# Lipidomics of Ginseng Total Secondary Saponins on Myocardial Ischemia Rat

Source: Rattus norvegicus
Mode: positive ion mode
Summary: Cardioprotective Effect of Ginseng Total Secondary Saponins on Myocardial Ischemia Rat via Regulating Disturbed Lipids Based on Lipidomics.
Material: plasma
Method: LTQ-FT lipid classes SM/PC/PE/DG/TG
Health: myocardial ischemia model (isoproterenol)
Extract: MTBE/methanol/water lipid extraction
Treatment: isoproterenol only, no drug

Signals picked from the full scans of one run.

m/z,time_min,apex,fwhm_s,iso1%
608.465,11.41,5.2e4,7,31
634.480,11.47,1.8e4,5,-
425.215,11.52,1.2e4,19,-
801.552,11.59,5.8e4,4,54
454.293,11.62,7.8e3,16,-
828.554,11.70,1.0e5,5,47
717.554,11.70,4.7e4,5,-
786.599,11.70,1.0e4,5,-
675.543,11.72,5.1e5,5,35
792.596,11.72,5.7e4,25,-
758.569,11.72,2.8e4,11,40
809.623,11.72,1.2e4,6,-
696.537,11.72,8.9e3,9,-
878.570,11.73,4.5e4,4,-
697.525,11.73,2.6e4,5,-
810.601,11.75,1.5e4,6,-
588.409,11.75,9.4e3,18,-
804.554,11.76,3.2e5,8,51
775.575,11.76,1.8e5,5,53
814.578,11.76,1.3e5,5,47
778.538,11.76,8.7e4,5,40
626.463,11.76,7.5e4,5,-
524.371,11.76,2.1e4,6,-
701.558,11.78,4.5e6,5,37
702.458,11.78,8.5e3,5,-
780.554,11.79,6.8e5,4,49
723.541,11.79,3.0e5,5,47
802.536,11.79,4.8e4,4,-
679.511,11.81,1.0e5,16,-
793.599,11.81,2.6e4,23,-
701.512,11.81,1.1e4,5,-
806.571,11.82,6.0e4,5,-
854.569,11.84,5.4e5,5,53
900.559,11.90,2.5e4,4,-
754.538,11.91,9.2e4,5,49
727.573,11.91,2.5e4,6,-
730.538,11.94,1.8e5,5,49
689.559,11.94,8.8e4,7,47
830.569,11.96,1.3e6,5,46
415.284,11.96,3.3e4,6,-
792.554,11.98,4.8e4,5,51
758.571,11.98,1.9e4,5,-
780.554,11.99,3.5e5,6,52
876.560,12.01,3.7e5,5,57
756.554,12.02,7.6e5,5,46
806.568,12.04,3.8e6,5,46
852.560,12.04,1.7e5,5,60
403.284,12.04,1.1e5,5,-
902.576,12.07,6.1e4,5,-
782.568,12.08,2.7e6,5,48
804.551,12.08,6.5e4,4,-
768.554,12.10,1.1e5,5,-
878.572,12.11,5.2e4,11,-
828.551,12.13,6.7e4,4,-
806.569,12.14,3.7e6,6,49
744.553,12.14,1.9e5,5,52
403.284,12.14,1.1e5,5,42
703.574,12.17,3.5e6,6,40
725.556,12.20,4.8e4,5,-
832.585,12.22,2.5e5,6,57
706.538,12.22,5.6e4,5,-
729.590,12.23,1.8e5,4,51
732.554,12.25,1.5e5,5,-
804.551,12.25,7.0e4,4,-
810.591,12.25,6.0e4,6,-
782.568,12.28,5.7e6,5,42
808.585,12.31,3.7e5,14,47
904.592,12.31,2.8e5,8,37
758.568,12.34,7.8e6,7,44
784.584,12.41,1.9e6,5,49
880.591,12.41,6.3e4,5,-
766.574,12.44,3.1e5,5,39
746.569,12.44,7.5e4,4,-
796.585,12.46,2.9e5,5,45
906.607,12.47,3.6e4,6,-
768.590,12.49,4.9e5,5,53
834.600,12.50,3.8e6,5,53
772.585,12.50,5.3e5,5,44
417.300,12.50,1.1e5,4,-
856.583,12.50,7.6e4,4,-
679.512,12.50,5.0e4,9,-
794.606,12.53,3.2e5,5,63
744.590,12.53,1.0e5,5,-
734.569,12.56,1.6e6,5,43
731.606,12.56,5.7e5,5,42
836.617,12.58,2.8e5,5,42
810.600,12.62,7.5e6,5,46
760.585,12.62,1.8e6,6,47
405.300,12.62,2.1e5,5,-
786.599,12.68,9.1e6,5,44
809.652,12.70,6.9e4,5,-
808.582,12.71,9.3e4,10,-
836.616,12.74,1.7e5,6,66
786.487,12.74,2.9e4,6,-
812.616,12.75,1.2e6,6,53
748.586,12.75,5.0e4,3,-
720.590,12.78,2.0e5,4,47
824.616,12.78,1.7e5,5,53
774.601,12.78,1.1e5,5,45
794.605,12.78,1.1e5,5,45
744.553,12.78,9.0e4,4,54
834.598,12.78,3.7e4,9,-
746.605,12.80,3.6e5,5,42
744.590,12.80,3.2e4,5,-
796.621,12.83,2.0e5,6,57
800.616,12.85,5.1e5,5,42
838.632,12.85,4.2e5,5,54
793.599,12.85,3.2e4,7,-
752.558,12.89,7.9e4,5,-
784.583,12.89,5.5e4,4,-
762.600,12.91,1.4e6,5,44
759.637,12.94,1.9e5,5,54
788.616,12.95,1.9e6,5,46
811.668,12.98,1.7e6,5,51
405.834,12.98,4.8e4,4,-
785.653,13.00,3.9e5,8,49
814.632,13.00,3.8e5,7,57
833.651,13.00,6.4e4,6,-
840.647,13.00,6.0e4,9,61
636.556,13.04,5.9e4,6,-
776.616,13.06,4.1e4,5,45
804.590,13.06,3.7e4,5,44
638.571,13.09,1.2e5,5,-
802.631,13.09,4.5e4,5,57
831.695,13.09,3.0e4,6,-
814.688,13.09,1.5e4,4,-
748.621,13.10,3.5e4,5,-
773.653,13.12,9.4e4,5,44
824.653,13.12,6.0e4,6,70
680.480,13.13,8.0e5,6,43
663.453,13.13,6.0e5,7,51
731.491,13.13,4.0e5,7,45
799.668,13.13,3.1e5,7,51
764.573,13.13,7.4e4,5,-
736.543,13.13,4.5e4,6,-
874.564,13.13,4.5e4,7,-
701.493,13.13,4.4e4,10,-
814.578,13.13,4.1e4,11,-
723.511,13.15,7.0e4,6,-
733.498,13.18,4.5e4,6,-
790.632,13.21,2.9e5,5,54
780.590,13.21,5.3e4,5,-
800.653,13.21,3.9e4,5,-
816.647,13.24,9.3e4,5,49
866.663,13.24,4.1e4,4,57
813.683,13.25,6.3e6,6,45
835.666,13.25,1.7e5,10,45
851.640,13.25,3.6e4,9,-
814.635,13.25,2.6e4,7,-
406.842,13.27,1.7e5,5,44
814.755,13.27,2.2e4,5,-
787.669,13.28,1.2e6,6,52
868.680,13.28,6.0e4,5,49
842.663,13.30,9.6e4,5,52
809.650,13.30,5.1e4,8,59
813.560,13.30,1.9e4,8,-
813.793,13.30,1.5e4,7,-
839.701,13.33,3.9e4,5,-
925.270,13.34,2.7e4,5,-
810.682,13.36,4.0e4,5,-
784.667,13.37,4.4e4,5,-
815.703,13.39,6.7e4,5,61
808.621,13.39,1.9e4,4,-
809.622,13.41,3.0e4,19,54
852.684,13.44,4.4e4,5,-
878.700,13.44,2.4e4,7,-
827.700,13.45,1.6e5,6,52
856.679,13.45,5.2e4,5,43
839.640,13.45,2.0e4,4,-
681.518,13.45,1.7e4,13,-
849.682,13.45,1.5e4,5,-
801.684,13.47,2.1e6,5,48
823.666,13.47,1.1e5,6,46
782.570,13.47,2.6e4,14,-
401.343,13.47,2.5e4,5,-
679.488,13.47,7.1e3,11,-
620.561,13.51,8.8e4,5,41
680.515,13.51,6.6e4,20,-
793.599,13.51,5.5e4,32,-
798.682,13.53,4.9e4,6,-
701.494,13.53,4.3e4,6,40
830.708,13.53,4.0e4,5,-
894.695,13.53,3.9e4,6,46
566.428,13.54,1.6e4,7,-
814.577,13.56,4.1e4,8,-
844.679,13.56,2.0e4,6,-
777.417,13.57,3.3e4,4,-
841.716,13.60,1.4e5,6,55
870.695,13.60,9.2e4,5,58
647.459,13.60,7.5e4,5,37
815.571,13.60,1.6e4,6,-
837.682,13.62,1.7e5,8,-
839.689,13.62,2.8e4,5,-
815.698,13.63,4.2e6,6,46
407.854,13.63,1.7e4,5,-
407.850,13.65,1.2e5,6,42
853.656,13.65,3.0e4,6,56
815.466,13.65,1.1e4,5,116
838.685,13.66,9.7e4,8,-
630.618,13.66,3.1e4,5,-
782.569,13.66,1.9e4,9,-
648.629,13.69,6.1e4,7,47
622.613,13.69,3.7e4,4,-
812.697,13.71,1.0e5,5,61
998.289,13.73,2.0e4,5,-
811.604,13.76,1.1e4,16,-
817.718,13.77,2.6e4,5,-
829.716,13.80,3.7e5,6,57
622.577,13.80,1.8e5,6,43
627.532,13.80,3.9e4,6,39
696.538,13.80,2.0e4,24,-
668.655,13.82,6.3e4,6,47
851.698,13.82,4.2e4,6,53
643.506,13.82,3.9e4,5,-
636.629,13.85,9.2e4,6,44
618.618,13.85,2.9e4,6,-
905.681,13.85,1.2e4,8,-
912.766,13.89,1.7e4,6,-
990.755,13.89,1.7e4,3,-
403.233,13.89,7.3e3,7,-
787.604,13.89,7.0e3,6,-
940.739,13.94,4.6e4,7,83
958.749,13.94,2.9e4,5,44
914.781,13.94,2.8e4,9,-
588.409,13.96,1.5e4,14,-
1016.771,13.97,2.4e4,5,74
682.671,13.99,2.4e4,5,-
966.755,14.00,2.2e5,7,70
940.797,14.00,1.5e4,7,-
882.719,14.03,2.1e4,6,-
650.644,14.05,3.6e5,6,48
632.634,14.05,1.4e5,6,46
812.655,14.05,1.2e5,6,63
843.731,14.05,5.4e4,7,56
672.626,14.05,5.0e4,6,36
706.612,14.05,1.7e4,9,-
810.625,14.05,1.3e4,10,-
886.750,14.06,1.5e4,7,-
794.603,14.06,1.1e4,10,-
567.431,14.08,7.8e3,4,-
992.770,14.09,4.6e5,6,76
997.726,14.09,2.5e4,5,81
914.782,14.11,5.3e4,7,60
916.739,14.11,4.0e4,9,-
919.737,14.11,1.5e4,5,-
916.798,14.14,4.6e4,7,87
858.719,14.14,1.6e4,10,-
917.743,14.16,2.7e4,8,-
934.750,14.16,2.6e4,6,45
782.569,14.16,1.3e4,10,-
888.766,14.17,2.4e4,10,-
942.711,14.17,8.5e3,13,-
964.688,14.19,1.7e4,7,-
893.722,14.19,1.0e4,8,-
947.710,14.20,3.6e4,6,54
942.755,14.22,3.3e5,6,70
890.723,14.22,1.1e4,10,-
890.781,14.23,3.3e4,7,69
994.787,14.25,8.9e4,6,-
664.660,14.25,6.1e4,6,54
960.766,14.26,1.7e4,4,-
702.497,14.28,5.4e4,6,-
588.410,14.28,1.9e4,27,-
484.385,14.28,1.4e4,6,-
968.770,14.29,8.8e5,7,64
989.700,14.29,4.8e4,8,62
910.751,14.29,2.5e4,8,75
969.695,14.29,8.5e3,6,-
1019.782,14.31,3.4e4,7,53
973.726,14.32,4.8e4,7,87
866.725,14.32,1.6e4,7,-
968.695,14.32,7.9e3,6,-
892.739,14.34,5.5e4,9,54
969.744,14.34,1.7e4,13,-
918.755,14.36,3.7e5,10,64
964.901,14.36,5.5e4,6,67
923.711,14.37,3.4e4,5,58
940.688,14.37,1.3e4,6,-
999.743,14.42,2.4e4,6,-
994.786,14.43,3.3e5,7,72
890.781,14.43,5.5e4,7,47
918.814,14.48,6.4e4,6,56
892.797,14.48,5.9e4,7,59
944.815,14.48,1.1e4,10,-
916.797,14.49,4.0e4,9,-
894.755,14.51,3.5e5,7,67
949.725,14.51,5.8e4,11,-
965.701,14.51,4.4e4,10,67
834.719,14.51,3.4e4,7,-
860.734,14.51,3.3e4,6,-
703.500,14.51,1.9e4,8,-
944.770,14.52,9.7e5,10,61
688.602,14.52,7.2e4,5,46
472.385,14.52,1.9e4,8,-
758.570,14.54,1.9e4,10,-
950.730,14.55,4.6e4,11,-
880.738,14.55,1.4e4,5,-
996.803,14.58,1.4e5,7,62
566.428,14.58,2.5e4,11,-
868.740,14.60,7.6e4,14,66
714.618,14.61,2.9e5,6,45
906.755,14.61,4.1e4,7,-
886.749,14.66,4.3e4,5,-
975.741,14.66,3.0e4,8,-
970.786,14.67,5.3e5,8,61
912.765,14.67,3.2e4,8,77
856.739,14.67,2.8e4,9,-
899.709,14.72,3.2e4,5,-
894.755,14.74,4.6e5,8,56
915.684,14.74,2.6e4,7,-
996.802,14.77,9.2e4,7,59
926.729,14.80,6.7e4,13,-
920.770,14.83,2.7e6,9,64
973.806,14.83,8.5e4,9,-
941.699,14.83,6.6e4,9,77
460.385,14.83,5.5e4,13,65
925.726,14.84,8.7e4,14,-
972.784,14.86,7.8e4,6,-
997.795,14.86,6.2e4,4,75
920.705,14.86,3.0e4,6,-
946.786,14.87,9.1e5,8,62
844.739,14.87,1.5e5,8,49
972.803,14.87,1.5e5,9,-
896.770,14.89,1.9e6,6,64
870.755,14.89,7.6e5,7,64
679.511,14.89,1.8e5,46,46
792.596,14.89,1.2e5,32,-
901.725,14.89,5.5e4,5,-
792.707,14.90,4.5e4,4,-
690.618,14.96,1.5e6,13,49
858.754,15.07,2.0e5,6,57
972.802,15.08,1.4e5,7,-
901.726,15.08,8.2e4,7,64
780.707,15.08,6.2e4,4,-
896.770,15.10,1.9e6,7,63
917.699,15.10,5.1e4,5,-
884.771,15.10,4.5e4,7,-
947.781,15.13,1.3e5,7,-
973.801,15.13,1.0e5,9,-
924.793,15.14,3.1e5,15,24
461.393,15.14,3.3e4,12,-
943.716,15.17,3.7e4,6,-
704.634,15.20,1.5e5,7,51
806.723,15.20,4.4e4,9,-
927.742,15.22,8.9e4,14,59
922.744,15.22,4.6e4,13,-
974.818,15.23,8.4e4,6,73
922.786,15.26,1.8e6,15,62
948.802,15.26,5.3e5,10,57
702.497,15.26,9.7e4,45,-
815.581,15.26,6.5e4,16,-
848.761,15.28,5.7e4,7,-
872.814,15.28,3.7e4,9,-
873.737,15.31,1.0e5,7,-
872.770,15.32,4.4e6,9,62
436.385,15.32,1.2e5,8,-
924.782,15.32,9.7e4,4,37
575.503,15.32,6.5e4,8,-
846.755,15.34,3.9e5,12,59
877.725,15.34,1.2e5,11,51
449.393,15.34,5.6e4,5,-
898.786,15.35,2.1e6,7,64
666.618,15.35,4.9e5,11,50
872.734,15.35,1.4e5,9,-
872.842,15.35,3.0e4,7,-
794.723,15.37,8.2e4,7,-
793.600,15.37,7.4e4,12,-
949.796,15.38,8.8e4,5,67
821.742,15.38,6.1e4,7,-
814.578,15.41,1.6e5,51,-
718.649,15.41,1.6e5,6,64
820.740,15.43,9.6e4,16,-
926.808,15.46,1.8e5,22,-
950.818,15.47,2.5e5,14,-
929.756,15.47,8.3e4,15,-
951.821,15.52,1.6e5,14,-
834.755,15.53,2.1e5,9,60
860.770,15.55,2.3e5,9,68
886.786,15.55,1.8e5,8,65
809.743,15.55,3.1e4,10,-
904.745,15.56,5.2e4,10,-
899.750,15.58,2.7e4,7,-
924.852,15.58,1.3e4,10,-
449.393,15.59,2.8e4,5,-
900.792,15.61,1.8e5,9,-
903.742,15.61,6.3e4,7,-
927.812,15.61,4.5e4,16,-
925.763,15.61,2.2e4,15,-
924.801,15.62,9.4e5,22,66
808.739,15.62,7.7e4,10,-
945.732,15.62,5.0e4,4,-
975.813,15.62,4.3e4,8,-
919.716,15.62,3.4e4,7,66
930.761,15.62,3.1e4,10,-
896.771,15.65,1.3e4,5,-
809.622,15.67,2.7e4,4,-
588.410,15.67,1.9e4,8,-
758.570,15.68,1.9e4,10,-
912.801,15.71,6.1e4,7,55
976.834,15.73,6.1e4,8,56
